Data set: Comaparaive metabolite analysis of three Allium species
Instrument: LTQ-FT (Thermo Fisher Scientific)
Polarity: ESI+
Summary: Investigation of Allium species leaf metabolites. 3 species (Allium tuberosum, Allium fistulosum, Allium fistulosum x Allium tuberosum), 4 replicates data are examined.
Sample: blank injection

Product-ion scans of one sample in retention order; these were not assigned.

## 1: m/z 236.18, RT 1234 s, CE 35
- 166.11:1000
- 86.10:586
- 87.12:318
- 151.07:74
- 221.18:35
- 208.04:11

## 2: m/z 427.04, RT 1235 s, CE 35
- 411.00:1000
- 412.09:190
- 278.13:73
- 395.01:63
- 409.84:37
- 204.11:20
- 396.13:19
- 383.07:18
- 279.07:18
- 399.08:17
- 414.04:14
- 349.87:14
- 380.25:12
- 385.88:12
- 381.03:11
- 408.68:11
- 266.00:11
- 368.16:10
- 308.05:10

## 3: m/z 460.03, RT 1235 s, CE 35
- 441.93:1000
- 428.96:208
- 443.94:158
- 427.01:102
- 413.08:51
- 445.00:25

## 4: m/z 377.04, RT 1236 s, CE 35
- 308.98:1000
- 307.97:300
- 360.98:44

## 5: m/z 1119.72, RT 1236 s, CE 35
- 1033.39:1000
- 853.77:365
- 486.21:123
- 1112.15:91

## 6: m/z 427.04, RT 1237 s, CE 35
- 410.98:1000
- 412.00:244
- 394.97:52
- 278.08:49
- 395.96:20
- 380.84:19
- 382.89:17
- 409.31:17
- 408.46:16
- 426.99:16
- 418.77:16
- 353.91:14
- 405.27:13
- 386.02:12
- 366.16:10

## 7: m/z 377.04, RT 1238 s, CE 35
- 308.97:1000
- 308.05:349

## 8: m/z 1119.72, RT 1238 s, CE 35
- 1055.35:1000
- 1063.65:627
- 958.82:158
- 1074.19:121

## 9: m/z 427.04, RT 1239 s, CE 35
- 410.99:1000
- 412.03:249
- 278.11:72
- 394.90:60
- 410.17:48
- 279.13:31
- 382.94:29
- 395.85:28
- 367.01:21
- 371.12:20
- 413.01:20
- 409.12:18
- 417.50:17
- 365.99:16
- 380.38:16
- 403.68:15
- 295.01:14
- 381.21:14
- 204.05:12
- 385.65:12
- 351.01:11
- 308.04:11
- 408.18:10

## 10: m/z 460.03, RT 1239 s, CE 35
- 441.93:1000
- 429.05:225
- 443.89:149
- 427.10:88
- 412.95:48
- 444.87:18

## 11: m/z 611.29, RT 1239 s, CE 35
- 449.17:1000
- 398.24:919
- 397.23:461
- 448.15:417
- 578.23:327
- 450.22:239
- 399.33:201
- 437.17:142
- 366.21:123
- 195.09:99
- 579.38:88
- 369.21:76
- 367.22:56
- 593.29:53
- 436.19:52
- 196.16:51
- 365.21:48
- 236.24:45
- 438.26:37
- 368.16:34
- 592.27:32
- 435.20:29
- 337.19:24
- 237.27:22
- 174.12:22
- 370.22:21
- 348.25:19
- 224.14:17
- 581.32:17
- 381.32:16
- 594.25:16
- 414.27:16
- 338.52:14
- 175.28:13
- 561.39:13
- 349.30:13

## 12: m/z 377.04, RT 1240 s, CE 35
- 309.02:1000
- 308.04:343
- 361.01:16

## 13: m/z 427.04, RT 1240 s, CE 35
- 410.95:1000
- 412.06:358
- 278.10:84
- 394.94:60
- 408.84:49
- 396.14:33
- 382.88:31
- 279.10:24
- 380.87:21
- 367.48:18
- 310.96:16
- 365.95:15
- 418.30:15
- 426.93:14
- 352.33:14
- 354.12:13
- 382.05:12
- 415.68:12
- 384.96:11
- 325.45:10

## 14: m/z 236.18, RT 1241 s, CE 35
- 166.20:1000
- 86.13:566
- 87.10:358
- 151.18:99
- 221.11:36

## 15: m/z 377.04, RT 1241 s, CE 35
- 309.00:1000
- 307.99:313
- 361.07:21

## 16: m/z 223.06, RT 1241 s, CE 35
- 207.05:1000
- 209.00:77
- 152.08:12

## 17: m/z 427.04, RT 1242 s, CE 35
- 410.93:1000
- 412.05:273
- 278.07:74
- 394.89:43
- 380.90:29
- 279.15:26
- 382.73:25
- 409.32:22
- 397.16:20
- 414.18:17
- 349.98:15
- 366.11:15
- 351.17:14
- 408.53:14
- 343.69:12
- 367.89:11
- 370.79:11
- 367.10:10
- 308.18:10

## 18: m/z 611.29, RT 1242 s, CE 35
- 449.22:1000
- 398.27:959
- 397.28:417
- 448.20:416
- 578.26:335
- 399.21:219
- 450.22:192
- 437.18:153
- 195.20:116
- 366.27:115
- 579.26:106
- 369.22:97
- 236.12:76
- 436.22:72
- 196.19:67
- 365.33:61
- 368.27:59
- 592.24:46
- 593.21:42
- 237.22:42
- 367.26:40
- 438.26:37
- 337.35:31
- 435.30:27
- 174.14:27
- 224.23:23
- 561.34:21
- 414.32:17
- 370.25:16
- 334.14:16
- 354.32:15
- 404.04:14
- 336.42:14
- 381.35:14
- 434.30:13
- 405.29:13

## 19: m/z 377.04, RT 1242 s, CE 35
- 308.93:1000
- 307.94:285
- 360.91:34

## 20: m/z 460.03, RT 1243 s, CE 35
- 441.95:1000
- 428.97:207
- 443.92:141
- 426.94:106
- 412.95:44
- 444.91:22

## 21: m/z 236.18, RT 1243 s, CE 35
- 166.10:1000
- 86.14:653
- 87.13:364
- 151.03:84
- 221.09:40
- 208.05:12

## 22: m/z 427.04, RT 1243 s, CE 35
- 410.94:1000
- 412.06:359
- 278.17:124
- 395.10:75
- 409.08:60
- 367.23:31
- 279.02:30
- 380.80:28
- 383.01:26
- 396.07:22
- 413.00:22
- 426.67:20
- 385.96:19
- 260.01:18
- 396.84:17
- 204.20:17
- 350.92:15
- 397.88:15
- 352.08:14
- 307.14:11
- 355.03:11
- 405.14:11
- 365.05:10

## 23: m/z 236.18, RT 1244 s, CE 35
- 166.12:1000
- 86.12:660
- 87.21:379
- 151.13:91
- 221.18:36
- 208.00:13

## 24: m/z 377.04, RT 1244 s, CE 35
- 309.00:1000
- 308.02:326
- 361.03:13

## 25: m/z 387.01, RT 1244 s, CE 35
- 371.91:1000
- 354.03:807
- 350.95:698
- 368.83:577
- 355.98:486
- 371.01:360
- 353.00:243
- 368.02:167
- 350.10:157
- 339.91:137
- 355.03:121
- 338.94:103
- 373.76:41
- 370.08:39
- 337.87:34
- 372.96:29
- 357.09:25
- 367.18:19
- 341.01:15

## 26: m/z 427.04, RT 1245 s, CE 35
- 410.95:1000
- 412.07:247
- 278.15:83
- 395.03:66
- 409.02:35
- 396.02:32
- 381.07:29
- 366.13:25
- 383.06:21
- 408.12:20
- 338.00:20
- 352.92:18
- 351.94:17
- 350.92:15
- 403.26:14
- 412.94:14
- 397.12:14
- 382.44:13
- 295.04:13
- 279.08:10

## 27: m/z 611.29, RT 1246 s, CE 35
- 398.25:1000
- 449.24:943
- 448.24:426
- 397.27:398
- 578.25:289
- 450.29:237
- 399.20:167
- 437.17:143
- 195.09:141
- 366.24:135
- 369.25:107
- 579.25:75
- 436.16:69
- 196.13:66
- 365.21:60
- 236.21:57
- 368.19:53
- 367.27:41
- 593.28:38
- 592.42:35
- 237.23:32
- 438.25:28
- 337.31:24
- 381.30:24
- 174.17:24
- 577.28:19
- 224.22:19
- 435.20:19
- 434.15:18
- 370.24:15
- 192.26:15
- 380.22:15
- 405.15:15
- 338.18:13
- 413.31:13
- 336.24:12

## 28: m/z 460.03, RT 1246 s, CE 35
- 441.93:1000
- 429.04:205
- 443.95:143
- 426.98:98
- 413.00:52
- 444.95:25

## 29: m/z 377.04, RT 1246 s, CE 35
- 309.04:1000
- 308.05:450
- 360.98:32
- 335.86:11

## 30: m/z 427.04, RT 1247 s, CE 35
- 410.97:1000
- 412.04:249
- 278.11:116
- 395.17:52
- 409.20:36
- 381.20:30
- 279.20:28
- 396.05:27
- 352.10:22
- 384.97:21
- 383.27:18
- 351.23:17
- 321.95:16
- 382.38:15
- 397.91:15
- 341.00:15
- 394.15:14
- 418.19:14
- 426.96:13
- 204.24:12
- 380.41:11
- 398.91:11
- 399.87:11
- 366.99:10
